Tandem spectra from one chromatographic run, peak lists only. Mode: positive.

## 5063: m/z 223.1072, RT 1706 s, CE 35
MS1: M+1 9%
119.918[46]
120.953[100]
205.979[2]
207.056[5]

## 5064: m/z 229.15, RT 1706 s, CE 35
69.942[6]
86.037[5]
115.897[100]
183.090[6]
200.874[2]
206.163[2]
211.081[9]

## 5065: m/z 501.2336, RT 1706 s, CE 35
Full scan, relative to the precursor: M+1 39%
226.172[11]
235.803[10]
262.973[10]
279.170[96]
355.162[8]
388.701[15]
390.993[10]
395.409[8]
400.711[26]
408.434[11]
415.414[10]
430.408[8]
431.235[18]
443.301[34]
448.728[13]
451.033[28]
468.375[36]
471.830[22]
476.675[12]
480.792[9]
483.282[37]
483.999[41]
486.304[15]
489.472[57]
490.766[38]
491.653[42]
492.651[100]
497.241[9]

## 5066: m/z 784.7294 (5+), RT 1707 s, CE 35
569.052[23]
696.311[20]
733.361[30]
739.348[44]
745.176[26]
745.997[45]
769.776[20]
801.187[20]
853.260[41]
854.184[21]
914.806[21]
917.733[48]
939.485[23]
979.891[24]
983.041[20]
1043.829[43]
1108.319[22]
1871.482[46]
1939.134[23]
1946.972[27]
1958.402[100]
1966.082[88]
1974.869[85]
1978.016[28]
1979.560[28]
1980.464[31]
1982.347[54]
1987.585[57]

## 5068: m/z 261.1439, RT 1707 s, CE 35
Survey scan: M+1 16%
243.076[100]

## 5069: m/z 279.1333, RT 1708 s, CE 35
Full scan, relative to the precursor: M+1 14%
116.002[29]
116.928[15]
135.955[9]
137.032[14]
148.077[4]
234.180[3]
235.065[3]
261.999[8]
263.099[100]
271.049[3]

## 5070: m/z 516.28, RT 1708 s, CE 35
174.999[11]
242.962[4]
256.193[4]
257.205[9]
274.258[100]
314.111[4]
325.243[5]
342.047[4]
368.150[9]
401.904[8]
416.180[6]
427.057[4]
445.280[5]
458.102[8]
463.527[5]
464.267[4]
466.155[3]
483.729[4]
484.939[5]
487.386[4]
491.419[6]
492.521[12]
496.385[12]
497.011[4]
498.291[19]
499.071[5]
500.092[6]
506.840[12]

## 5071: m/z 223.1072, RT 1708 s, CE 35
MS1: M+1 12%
120.019[42]
120.953[100]
182.964[5]
206.103[2]
207.071[6]

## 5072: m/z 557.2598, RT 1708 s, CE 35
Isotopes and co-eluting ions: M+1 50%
233.883[4]
252.099[5]
255.052[5]
279.124[100]
312.057[4]
384.281[4]
443.226[4]
457.191[5]
495.416[9]
501.150[7]
503.933[7]
512.281[10]
512.954[4]
517.347[13]
520.699[18]
521.315[7]
524.861[6]
531.089[10]
532.614[9]
535.387[16]
538.225[7]
539.074[6]
540.177[6]
541.839[45]
542.774[10]
544.109[29]
546.826[13]
548.166[27]

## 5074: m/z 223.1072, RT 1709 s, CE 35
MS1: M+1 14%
120.022[100]
205.889[5]

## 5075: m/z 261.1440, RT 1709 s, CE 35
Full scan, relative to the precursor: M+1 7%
243.146[100]

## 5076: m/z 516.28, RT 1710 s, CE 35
174.986[8]
257.266[11]
274.257[100]
314.177[8]
342.262[7]
347.938[4]
368.369[6]
369.303[6]
371.229[4]
383.747[4]
393.001[4]
427.482[7]
445.504[9]
449.173[12]
455.988[15]
465.267[4]
470.108[15]
479.662[9]
483.299[4]
488.194[5]
494.584[7]
496.189[11]
497.255[11]
498.411[26]
501.755[3]
505.837[3]
507.174[13]
508.607[8]

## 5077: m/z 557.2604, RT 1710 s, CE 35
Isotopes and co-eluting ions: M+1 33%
279.085[100]
336.712[11]
416.311[6]
436.467[10]
456.467[8]
457.725[5]
477.792[8]
482.084[7]
494.154[11]
498.482[8]
501.176[13]
504.073[11]
505.353[9]
509.824[16]
519.539[4]
521.416[5]
528.511[28]
532.620[4]
535.338[13]
536.390[26]
537.313[7]
538.526[16]
539.309[13]
544.759[8]
546.125[12]
546.766[11]
547.731[24]
549.394[13]

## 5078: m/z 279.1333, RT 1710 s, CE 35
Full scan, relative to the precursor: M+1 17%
119.843[3]
136.064[9]
138.114[2]
181.999[100]
235.059[13]
263.186[14]
264.113[24]
272.176[6]
273.021[2]

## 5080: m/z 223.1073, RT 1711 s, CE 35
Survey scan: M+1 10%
119.933[100]
205.980[3]

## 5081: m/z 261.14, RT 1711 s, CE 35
243.134[100]

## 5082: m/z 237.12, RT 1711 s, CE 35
120.018[100]
219.084[6]
220.082[4]

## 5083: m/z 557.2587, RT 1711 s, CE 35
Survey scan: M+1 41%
175.209[11]
279.120[100]
330.103[15]
343.126[15]
355.058[16]
383.152[4]
392.661[13]
412.298[6]
413.147[3]
441.263[35]
443.433[16]
457.545[16]
486.499[29]
502.658[17]
508.471[16]
516.018[66]
529.806[33]
536.857[25]
538.204[34]
539.294[5]
540.182[21]
541.901[14]
543.902[19]
546.069[14]
553.720[11]

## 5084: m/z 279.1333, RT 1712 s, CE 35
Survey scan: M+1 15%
116.993[4]
118.008[3]
135.975[16]
182.033[100]
235.164[13]
263.031[11]
264.099[30]

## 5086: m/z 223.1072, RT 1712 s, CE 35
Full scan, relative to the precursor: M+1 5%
119.965[100]
206.009[4]

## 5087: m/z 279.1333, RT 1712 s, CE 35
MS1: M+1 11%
115.968[4]
118.065[2]
136.015[13]
137.073[2]
182.073[100]
235.128[12]
263.093[14]
264.013[23]
272.173[4]

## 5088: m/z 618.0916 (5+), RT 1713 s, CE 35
496.436[4]
585.733[3]
586.823[8]
593.908[2]
600.645[3]
610.308[4]
646.935[5]
651.174[12]
651.828[4]
678.778[2]
683.627[18]
704.274[2]
706.512[4]
711.398[32]
715.831[100]
716.726[4]
743.456[5]
744.088[5]
747.922[12]
748.557[7]
868.463[4]
1902.315[30]
1911.009[2]
1929.777[3]
1947.314[5]
1967.893[7]
1972.763[5]
1984.968[3]

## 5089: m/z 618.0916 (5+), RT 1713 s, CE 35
496.275[3]
586.796[8]
651.150[15]
678.914[4]
679.545[2]
683.480[21]
706.638[4]
711.304[20]
715.800[100]
717.070[4]
739.110[3]
743.534[9]
747.661[6]
748.374[9]
1715.251[6]
1866.281[2]
1867.423[9]
1884.735[4]
1919.876[4]
1923.271[10]
1926.874[3]
1939.271[3]
1943.387[3]
1969.028[30]
1982.119[6]
1984.944[20]
1993.291[15]
1997.205[2]

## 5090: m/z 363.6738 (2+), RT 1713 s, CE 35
187.112[20]
214.972[36]
344.151[3]
346.094[2]
354.777[24]
383.314[5]
450.872[3]
494.433[5]
512.302[100]
513.287[10]

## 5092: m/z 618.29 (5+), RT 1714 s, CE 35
496.522[3]
560.978[4]
586.769[9]
610.403[3]
651.375[9]
678.935[3]
683.405[12]
707.141[3]
711.265[24]
715.778[100]
743.378[9]
748.191[16]
1852.735[7]
1871.511[2]
1883.441[5]
1901.018[4]
1979.000[17]
1982.889[2]
1990.285[9]
1994.000[5]
1998.988[6]

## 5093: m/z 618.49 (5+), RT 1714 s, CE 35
560.842[8]
566.911[3]
582.570[4]
586.694[8]
647.116[3]
651.235[12]
651.917[3]
655.601[2]
679.341[4]
683.516[21]
705.547[2]
706.692[3]
711.196[18]
711.883[13]
715.687[100]
716.298[53]
720.085[2]
743.613[16]
748.193[26]
877.657[3]
1837.365[4]
1914.340[2]
1930.943[11]
1949.629[5]
1968.136[7]
1975.878[2]
1986.065[15]
1998.090[2]

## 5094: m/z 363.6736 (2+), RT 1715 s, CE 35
187.039[20]
215.046[32]
344.174[3]
354.833[20]
383.221[6]
494.354[6]
512.306[100]
513.384[6]

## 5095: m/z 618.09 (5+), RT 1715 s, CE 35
229.046[2]
496.527[2]
528.756[5]
577.987[5]
580.997[3]
586.673[7]
588.755[3]
646.816[6]
651.217[12]
679.001[5]
683.397[18]
706.574[3]
711.248[26]
715.785[100]
739.380[3]
743.505[12]
748.003[23]
1938.217[5]
1953.222[4]
1954.438[3]
1958.622[8]
1960.301[38]
1963.769[11]
1968.767[18]
1970.072[2]
1973.226[3]
1977.011[4]
1999.791[15]

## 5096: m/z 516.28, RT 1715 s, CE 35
229.104[9]
241.156[9]
242.967[8]
257.146[13]
274.308[100]
314.077[6]
342.230[7]
368.389[6]
370.184[8]
425.110[11]
427.394[8]
445.427[19]
465.889[15]
467.010[6]
470.545[7]
474.441[7]
480.805[8]
487.273[9]
488.188[6]
491.999[36]
492.729[6]
496.441[100]
497.415[11]
498.472[24]
499.231[7]
501.031[6]
503.705[6]
507.526[8]

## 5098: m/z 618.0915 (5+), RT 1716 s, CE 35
496.383[10]
561.028[3]
586.831[5]
588.642[2]
610.332[2]
647.141[4]
651.115[12]
651.859[2]
679.087[3]
683.507[17]
711.431[20]
715.817[100]
716.666[4]
743.539[11]
747.837[10]
748.484[4]
1846.283[6]
1905.551[6]
1908.342[6]
1919.234[3]
1954.196[10]
1960.439[3]
1968.216[4]
1980.277[2]
1981.335[3]
1989.932[7]
1992.573[30]

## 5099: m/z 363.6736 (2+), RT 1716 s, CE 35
187.087[19]
214.940[37]
345.237[2]
354.717[18]
383.211[6]
494.316[6]
512.327[100]
513.378[7]

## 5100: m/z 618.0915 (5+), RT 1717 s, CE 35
229.102[3]
496.251[2]
560.953[3]
586.577[10]
651.379[10]
683.409[22]
684.282[5]
711.186[21]
711.985[6]
715.311[4]
715.918[100]
743.633[8]
744.339[2]
748.006[12]
748.900[3]
1917.003[2]
1945.672[15]
1956.039[4]
1965.359[4]
1973.151[4]
1977.882[8]
1990.030[3]
1998.498[19]

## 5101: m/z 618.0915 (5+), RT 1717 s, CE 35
528.620[5]
561.174[5]
582.494[3]
586.673[13]
601.092[4]
606.004[4]
610.262[3]
651.323[10]
679.041[6]
683.477[18]
711.289[38]
715.757[100]
716.455[8]
743.328[10]
747.884[20]
1880.949[6]
1907.409[3]
1930.933[11]
1948.416[19]
1949.967[24]
1962.996[3]
1965.290[8]
1971.096[6]
1973.394[23]
1976.211[7]
1983.464[12]
1995.111[3]
1998.889[4]

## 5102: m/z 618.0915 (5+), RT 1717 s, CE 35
496.353[2]
528.582[3]
561.044[3]
586.770[8]
610.204[3]
651.300[13]
679.377[3]
683.563[15]
711.317[21]
715.905[100]
743.489[7]
747.975[17]
748.741[5]
1967.352[4]
1976.445[9]
1992.713[4]
1999.365[3]

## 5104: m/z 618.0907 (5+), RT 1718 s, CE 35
496.384[3]
528.848[6]
560.763[3]
586.643[5]
651.143[8]
678.818[3]
683.466[15]
711.362[26]
715.734[100]
743.359[5]
747.957[14]
748.601[4]
781.840[2]
1838.531[2]
1912.254[10]
1924.029[10]
1932.726[4]
1939.575[10]
1972.351[5]
1998.488[11]

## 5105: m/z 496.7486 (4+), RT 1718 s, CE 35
436.152[11]
440.575[100]
473.393[7]
488.235[3]
510.156[5]
516.544[4]
554.628[9]
586.954[20]
587.715[7]
629.165[11]
1774.303[8]
1877.990[3]
1909.491[11]
1913.277[3]
1930.365[7]
1931.922[4]
1949.866[9]
1951.686[5]
1960.644[3]
1963.476[8]
1966.237[18]
1972.602[26]
1974.746[12]
1977.102[8]
1977.931[6]
1978.881[3]
1985.579[4]
1987.211[9]

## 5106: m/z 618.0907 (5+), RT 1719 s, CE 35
496.471[3]
586.701[7]
646.562[2]
651.174[6]
651.999[2]
683.586[18]
711.213[12]
711.924[6]
715.802[100]
717.237[2]
743.574[6]
744.186[2]
748.045[16]
748.829[2]
1724.423[3]
1916.910[2]
1930.295[4]
1966.282[6]
1975.869[4]
1986.249[7]

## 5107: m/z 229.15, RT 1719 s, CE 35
69.942[2]
85.990[4]
115.900[100]
183.118[3]
211.011[4]

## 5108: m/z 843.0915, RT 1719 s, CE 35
269.717[55]
410.091[85]
428.336[25]
448.375[48]
505.356[17]
557.470[10]
604.976[12]
673.563[100]
727.368[24]
762.147[68]
763.473[62]
765.156[21]
782.112[14]
826.746[59]

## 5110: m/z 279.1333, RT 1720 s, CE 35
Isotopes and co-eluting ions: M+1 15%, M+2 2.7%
115.998[46]
135.971[23]
147.109[5]
204.882[4]
233.204[3]
261.141[6]
262.180[100]

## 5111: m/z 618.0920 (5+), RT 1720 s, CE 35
496.561[4]
528.927[4]
586.877[7]
598.946[3]
610.144[2]
646.856[2]
651.310[7]
683.512[13]
684.433[2]
711.283[18]
712.119[5]
715.215[3]
715.894[100]
743.765[7]
747.702[6]
748.326[9]
1854.313[3]
1912.949[3]
1951.587[3]
1970.094[3]
1995.981[21]

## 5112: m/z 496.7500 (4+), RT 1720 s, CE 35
436.210[6]
440.572[55]
516.227[3]
554.428[7]
587.117[10]
629.075[3]
1880.064[2]
1903.809[3]
1945.919[7]
1949.650[3]
1957.047[5]
1959.911[10]
1970.813[2]
1975.556[2]
1979.057[5]
1982.116[3]
1985.489[100]

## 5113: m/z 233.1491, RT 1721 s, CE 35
73.986[6]
131.996[16]
174.144[4]
187.085[60]
191.782[11]
209.920[2]
215.075[100]
217.893[3]

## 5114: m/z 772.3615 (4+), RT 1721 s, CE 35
661.709[5]
716.233[17]
782.068[5]
819.876[5]
861.592[7]
862.423[12]
910.940[7]
948.435[12]
949.298[6]
953.778[11]
997.914[5]
1843.872[12]
1939.520[8]
1942.204[12]
1953.002[68]
1957.000[9]
1961.082[13]
1962.466[100]
1963.101[18]
1975.951[16]
1978.289[17]
1986.426[17]
1987.522[5]
1990.623[56]
1991.281[31]
1992.551[12]
1994.166[5]
1997.341[42]

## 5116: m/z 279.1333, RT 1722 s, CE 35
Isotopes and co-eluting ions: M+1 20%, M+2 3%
115.970[42]
136.006[22]
147.026[4]
204.783[4]
233.948[3]
261.222[7]
262.178[100]

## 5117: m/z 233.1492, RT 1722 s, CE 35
73.960[5]
132.020[15]
173.938[3]
187.092[49]
191.789[4]
215.027[100]

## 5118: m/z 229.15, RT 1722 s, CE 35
69.915[3]
86.013[4]
115.936[100]
183.116[4]
211.103[4]

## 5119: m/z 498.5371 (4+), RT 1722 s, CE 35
431.784[3]
437.429[4]
466.039[4]
549.984[5]
583.043[44]
620.766[100]
621.573[3]
1800.910[3]
1843.592[4]
1848.245[4]
1863.006[4]
1866.998[7]
1875.244[5]
1901.851[6]
1909.774[3]
1921.816[8]
1931.666[22]
1933.706[6]
1940.754[16]
1941.454[5]
1945.350[3]
1953.949[4]
1957.504[3]
1974.773[3]
1980.441[2]
1981.497[3]
1990.543[19]
1993.624[31]

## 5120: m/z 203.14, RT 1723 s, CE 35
132.039[100]
156.968[65]
174.165[3]
174.970[4]
184.986[62]

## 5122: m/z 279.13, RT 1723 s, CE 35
115.949[48]
131.927[2]
136.005[22]
147.080[4]
187.037[3]
204.781[4]
215.016[2]
233.120[4]
258.925[3]
261.074[8]
262.111[100]

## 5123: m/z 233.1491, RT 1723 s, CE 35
73.934[4]
131.984[16]
187.135[48]
215.138[100]

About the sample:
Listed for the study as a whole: food metagenome, blank sample
Instrument: LTQ-FT (Thermo Fisher Scientific)
Run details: organism: food metagenome; food: Pork hum
Dataset: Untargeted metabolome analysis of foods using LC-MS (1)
